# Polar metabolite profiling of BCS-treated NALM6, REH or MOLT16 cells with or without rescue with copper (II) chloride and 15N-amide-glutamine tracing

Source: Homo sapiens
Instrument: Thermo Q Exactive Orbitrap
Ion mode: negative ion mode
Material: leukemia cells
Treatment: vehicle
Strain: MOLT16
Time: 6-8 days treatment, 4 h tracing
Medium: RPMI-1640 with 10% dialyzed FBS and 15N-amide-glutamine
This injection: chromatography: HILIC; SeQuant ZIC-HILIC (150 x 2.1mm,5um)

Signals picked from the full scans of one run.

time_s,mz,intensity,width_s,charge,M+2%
766,418.963,7.8e5,12,1,14
766,107.993,6.5e5,17,-,-
766,251.042,2.4e5,13,-,-
766,259.046,1.9e5,15,-,-
766,185.988,1.7e5,11,-,-
766,201.983,1.7e5,17,-,-
766,232.926,1.4e5,6,-,-
767,461.058,9.9e5,15,-,-
767,198.061,9.9e5,14,-,-
767,138.021,9.4e5,36,-,-
767,138.988,7.4e5,17,-,-
767,125.996,5.5e5,15,-,-
767,98.490,4.8e5,18,-,-
767,154.049,3.2e5,8,-,-
767,236.998,3.1e5,19,-,-
767,156.003,2.9e5,15,-,-
767,125.008,2.8e5,17,-,-
767,259.961,2.7e5,18,-,-
767,198.019,2.6e5,5,-,-
767,339.057,2.5e5,18,1,-
767,378.049,2.5e5,21,-,-
767,440.945,1.9e5,14,-,-
767,126.988,1.4e5,17,-,-
769,169.993,7.6e5,73,-,-
769,154.998,4.2e5,17,-,-
769,172.027,3.9e5,41,-,-
769,349.042,3.1e5,12,-,-
769,462.062,2.2e5,15,-,-
769,226.019,2.1e5,17,-,-
769,131.000,2.0e5,20,-,-
769,123.988,1.8e5,18,-,-
769,287.041,1.7e5,15,-,-
769,483.038,1.6e5,5,-,-
769,286.920,1.5e5,24,-,-
769,167.990,1.5e5,20,-,-
769,137.037,1.5e5,422,-,-
770,197.915,6.6e5,11,-,-
770,153.948,2.2e5,11,-,-
770,331.032,1.6e5,15,-,-
770,307.031,1.6e5,8,-,-
770,164.019,1.4e5,18,-,-
772,198.059,3.2e5,6,-,-
773,337.960,2.9e5,12,1,-
773,80.965,5.7e5,381,-,-
773,509.079,1.5e5,23,-,-
775,238.968,1.9e5,18,-,-
775,346.042,1.5e5,15,1,-
776,257.982,5.4e5,3,1,9
776,364.992,2.4e5,3,-,-
776,512.956,1.3e5,6,-,-
776,134.995,2.1e5,24,-,-
778,116.980,1.6e5,6,-,-
780,427.054,4.9e5,18,1,5
781,221.031,1.4e5,15,-,-
782,138.966,6.0e5,24,-,-
782,112.990,1.7e5,17,-,-
784,256.956,1.3e6,19,-,-
784,87.009,6.1e5,167,-,-
784,116.001,1.9e5,44,-,-
784,278.937,1.4e5,19,-,-
785,337.042,8.7e5,16,-,-
785,138.021,8.3e5,9,-,-
785,116.980,2.0e5,8,-,-
787,116.989,1.7e5,24,-,-
788,544.955,3.0e5,18,-,-
788,178.959,2.4e5,26,-,-
788,579.028,1.7e5,15,1,-
790,116.981,1.7e5,11,-,-
791,521.985,9.6e5,18,1,4
791,545.952,1.8e5,18,-,-
793,543.954,1.1e6,18,-,-
793,141.021,5.2e5,20,-,-
793,271.473,5.0e5,17,2,-
794,339.034,1.4e5,16,-,-
794,138.021,8.1e5,9,-,-
796,345.058,8.0e5,14,1,-
796,219.016,6.4e5,15,-,-
798,312.037,5.8e5,17,-,-
801,349.042,6.1e5,18,1,-
801,289.021,1.7e5,16,1,-
803,518.091,3.3e5,17,1,-
804,138.021,7.5e5,6,-,-
805,231.016,2.2e5,14,-,-
805,245.031,2.0e5,14,1,-
805,159.031,2.0e5,15,-,-
807,143.000,2.2e5,40,-,-
807,112.990,1.5e5,6,-,-
808,198.005,2.9e6,46,1,2
808,129.021,1.3e6,18,-,-
811,346.042,1.9e5,15,1,-
813,259.010,2.5e5,14,1,-
814,337.042,5.4e5,26,1,4
814,313.005,3.2e5,52,-,-
814,187.967,1.8e5,15,-,-
814,112.990,1.5e5,51,-,-
816,138.021,7.4e5,23,-,-
817,215.998,1.7e5,20,-,-
819,229.960,3.1e5,23,1,9
821,292.979,1.6e5,17,-,-
825,145.016,1.6e6,119,-,-
831,319.031,4.8e5,16,1,2
832,373.042,2.0e5,15,1,-
833,345.058,7.3e5,14,1,4
834,240.052,6.4e5,12,1,-
834,364.027,3.5e5,13,-,-
835,435.079,1.8e5,37,-,-
836,342.045,1.1e6,13,1,3
836,159.529,3.5e5,12,2,-
836,216.052,3.3e5,12,-,-
839,335.063,4.2e5,18,-,-
839,217.036,1.3e5,23,-,-
840,273.062,1.6e5,17,1,-
842,424.055,2.5e5,18,1,-
842,275.042,1.5e5,20,1,-
843,145.100,1.5e5,20,-,-
845,129.021,1.1e6,31,-,-
845,153.114,2.2e5,21,-,-
868,347.027,9.7e5,18,-,-
869,380.048,1.6e5,84,-,-
874,131.084,1.3e6,11,1,-
874,301.051,1.5e5,28,-,-
877,369.199,2.8e5,17,1,-
877,129.021,1.1e6,75,-,-
877,195.088,7.8e5,26,1,-
877,379.207,1.5e5,18,1,-
878,183.114,1.6e6,23,-,-
878,178.061,3.9e5,26,1,-
878,138.095,3.4e5,23,-,-
878,235.080,2.8e5,27,1,-
880,205.096,2.3e5,24,-,-
886,194.907,3.4e5,47,-,-
888,116.930,3.7e5,41,-,-
897,254.983,2.8e5,15,1,-
901,170.011,1.8e5,142,-,-
914,214.001,5.4e5,120,-,-
923,198.956,1.9e5,331,-,-
925,141.021,1.7e5,19,-,-
941,258.922,3.1e5,291,-,-
943,213.983,9.2e5,32,1,4
945,320.896,1.6e5,236,1,10
946,298.914,1.8e5,233,-,-
948,411.964,9.7e5,20,-,-
948,129.021,7.6e5,194,-,-
949,166.056,2.2e5,421,-,-
952,412.956,4.4e5,21,-,-
962,335.009,1.7e5,22,-,-
965,141.003,1.6e5,22,-,-
968,80.965,3.7e5,20,-,-
991,363.978,2.7e5,18,1,-
1005,381.989,1.6e5,19,-,-
1024,172.959,1.3e6,279,-,-
1024,154.949,5.8e5,278,-,-
1024,232.926,3.5e5,105,-,-
1024,194.941,1.8e5,209,-,-
1033,328.926,4.2e5,225,-,-
1044,406.903,2.5e5,187,-,-
1061,314.887,2.2e5,204,-,-
1069,140.967,1.5e5,234,-,-
1075,94.993,3.6e5,175,-,-
1079,250.949,3.0e5,220,-,-
1090,154.961,1.8e5,200,-,-
1093,254.920,2.0e5,158,-,-
1096,122.969,3.8e5,200,-,-
1103,172.972,2.0e5,212,-,-
1104,94.993,4.1e5,40,-,-
1104,204.914,1.8e5,234,-,-
1109,365.993,1.8e5,26,-,-
1112,354.879,1.4e5,104,-,-
1116,376.861,1.5e5,69,-,-
1117,180.960,2.6e5,228,-,-
1119,246.931,2.3e5,100,-,-
1121,244.907,2.1e5,70,-,-
1123,310.878,2.0e5,31,-,-
1123,350.871,1.6e5,12,-,-
1123,416.842,1.6e5,10,-,-
1132,860.717,1.6e5,7,-,-
1132,845.725,1.4e5,9,-,-
1133,931.193,2.0e5,7,-,-
1133,760.751,1.6e5,9,-,-
1133,817.399,1.4e5,12,-,-
1133,909.036,1.4e5,6,-,-
1135,162.954,3.8e5,6,-,-
1135,99.009,3.2e5,28,-,-
1136,124.003,3.9e5,7,-,-
1136,229.026,2.7e5,6,-,-
1136,979.344,1.8e5,10,-,-
1136,966.346,1.6e5,6,-,-
1138,228.839,2.5e5,6,-,-
1139,838.391,2.8e5,15,-,-
1139,909.370,2.4e5,7,-,-
1139,140.935,2.0e5,9,-,-
1139,661.450,1.8e5,13,-,-
1141,180.928,7.3e5,32,-,-
1141,162.906,4.7e5,6,-,-
1141,188.931,4.4e5,7,-,-
1141,101.990,2.5e5,30,-,-
1141,220.920,2.1e5,6,-,-
1141,122.933,2.0e5,7,-,-
1141,294.768,1.9e5,6,-,-
1141,310.878,1.9e5,13,-,-
